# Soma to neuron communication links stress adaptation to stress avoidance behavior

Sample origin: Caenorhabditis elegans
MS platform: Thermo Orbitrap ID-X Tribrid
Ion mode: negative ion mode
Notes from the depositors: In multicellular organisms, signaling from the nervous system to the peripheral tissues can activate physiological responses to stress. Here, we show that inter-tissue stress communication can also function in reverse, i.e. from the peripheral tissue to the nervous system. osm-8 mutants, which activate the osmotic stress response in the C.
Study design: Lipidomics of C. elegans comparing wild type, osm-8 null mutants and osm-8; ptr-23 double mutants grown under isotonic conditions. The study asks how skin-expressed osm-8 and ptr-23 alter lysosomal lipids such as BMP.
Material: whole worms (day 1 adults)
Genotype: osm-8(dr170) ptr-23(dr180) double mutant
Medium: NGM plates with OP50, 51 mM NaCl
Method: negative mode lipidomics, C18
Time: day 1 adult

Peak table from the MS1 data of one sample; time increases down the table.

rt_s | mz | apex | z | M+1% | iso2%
292 | 403.1606 | 8.8e4 | - | - | -
292 | 369.1552 | 8.7e4 | - | - | -
292 | 413.2541 | 8.6e4 | - | - | -
292 | 399.1655 | 8.5e4 | - | - | -
292 | 814.4867 | 8.1e4 | - | - | -
292 | 529.3014 | 8.1e4 | - | - | -
292 | 559.2755 | 8.1e4 | - | - | -
292 | 515.2495 | 8.0e4 | - | - | -
292 | 383.1707 | 7.7e4 | - | - | -
292 | 353.2096 | 7.5e4 | - | - | -
292 | 475.2907 | 7.1e4 | - | - | -
292 | 435.2595 | 6.8e4 | - | - | -
292 | 561.3276 | 6.6e4 | - | - | -
292 | 405.2492 | 6.4e4 | - | - | -
292 | 537.4518 | 6.3e4 | - | - | -
292 | 800.5069 | 6.3e4 | - | - | -
292 | 589.2866 | 5.7e4 | - | - | -
292 | 527.3585 | 5.5e4 | - | - | -
292 | 483.3689 | 5.5e4 | - | - | -
294 | 255.2467 | 2.4e5 | - | - | -
294 | 343.1395 | 2.3e5 | - | - | -
294 | 415.1970 | 2.2e5 | - | - | -
294 | 413.2196 | 2.1e5 | - | - | -
294 | 407.1919 | 2.0e5 | - | - | -
294 | 433.1123 | 1.9e5 | - | - | -
294 | 828.5024 | 1.6e5 | - | - | -
294 | 473.2826 | 1.5e5 | - | - | -
294 | 826.4867 | 1.5e5 | - | - | -
294 | 255.2491 | 1.4e5 | - | - | -
294 | 399.2747 | 1.4e5 | - | - | -
294 | 285.0979 | 1.4e5 | - | - | -
294 | 489.2700 | 1.3e5 | - | - | -
294 | 359.1343 | 1.2e5 | - | - | -
294 | 830.5174 | 1.1e5 | - | - | -
294 | 355.1394 | 1.1e5 | - | - | -
294 | 332.1429 | 1.1e5 | - | - | -
294 | 300.1531 | 1.0e5 | - | - | -
294 | 469.2285 | 1.0e5 | - | - | -
294 | 501.2701 | 1.0e5 | - | - | -
294 | 457.3167 | 1.0e5 | - | - | -
294 | 581.1909 | 1.0e5 | - | - | -
294 | 274.1377 | 9.9e4 | - | - | -
294 | 485.2389 | 9.1e4 | - | - | -
294 | 467.4102 | 9.1e4 | - | - | -
294 | 371.2435 | 9.1e4 | - | - | -
294 | 395.1920 | 8.9e4 | - | - | -
294 | 557.2964 | 8.8e4 | - | - | -
294 | 591.3019 | 8.5e4 | - | - | -
294 | 353.1964 | 7.5e4 | - | - | -
294 | 346.2594 | 7.3e4 | - | - | -
294 | 415.2699 | 7.1e4 | - | - | -
294 | 307.1395 | 7.0e4 | - | - | -
294 | 485.2753 | 6.7e4 | - | - | -
294 | 473.2023 | 6.4e4 | - | - | -
294 | 846.5127 | 6.3e4 | - | - | -
294 | 344.1796 | 6.2e4 | - | - | -
294 | 392.2005 | 6.2e4 | - | - | -
294 | 441.2491 | 6.1e4 | - | - | -
295 | 577.2327 | 2.5e5 | 1 | 39 | -
295 | 319.1761 | 1.4e5 | - | - | -
295 | 329.1241 | 1.3e5 | - | - | -
295 | 810.4915 | 1.3e5 | - | - | -
295 | 492.3174 | 1.0e5 | - | - | -
295 | 305.1240 | 1.0e5 | - | - | -
295 | 390.1847 | 7.1e4 | - | - | -
295 | 258.1062 | 6.7e4 | - | - | -
295 | 813.5105 | 6.0e4 | - | - | -
295 | 376.1690 | 5.9e4 | - | - | -
297 | 537.4887 | 2.4e5 | - | - | -
297 | 491.3586 | 1.6e5 | - | - | -
297 | 714.5302 | 1.2e5 | - | - | -
297 | 846.5490 | 8.5e4 | - | - | -
298 | 445.2544 | 2.8e5 | - | - | -
298 | 920.5643 | 2.5e5 | 1 | 48 | -
298 | 461.3301 | 1.8e5 | - | - | -
298 | 858.5491 | 1.7e5 | - | - | -
298 | 288.2923 | 1.5e5 | - | - | -
298 | 399.3113 | 1.4e5 | - | - | -
298 | 261.0978 | 1.2e5 | - | - | -
298 | 353.3057 | 8.5e4 | - | - | -
298 | 483.3323 | 7.7e4 | - | - | -
298 | 510.2286 | 6.9e4 | - | - | -
298 | 379.2254 | 5.7e4 | - | - | -
298 | 469.2079 | 5.1e4 | - | - | -
298 | 367.2486 | 5.0e4 | - | - | -
300 | 832.5334 | 9.0e4 | - | - | -
300 | 874.5791 | 8.7e4 | - | - | -
300 | 454.3979 | 8.0e4 | - | - | -
300 | 315.2175 | 7.2e4 | - | - | -
300 | 390.3123 | 5.4e4 | - | - | -
300 | 412.3063 | 4.4e4 | - | - | -
301 | 478.3299 | 3.0e5 | - | - | -
301 | 509.1699 | 8.9e4 | - | - | -
301 | 756.4815 | 5.6e4 | - | - | -
303 | 859.5528 | 6.7e4 | - | - | -
304 | 789.5116 | 7.4e4 | - | - | -
304 | 437.3997 | 6.8e4 | - | - | -
304 | 255.2417 | 5.9e4 | - | - | -
304 | 447.1868 | 5.1e4 | - | - | -
304 | 914.5747 | 4.5e4 | - | - | -
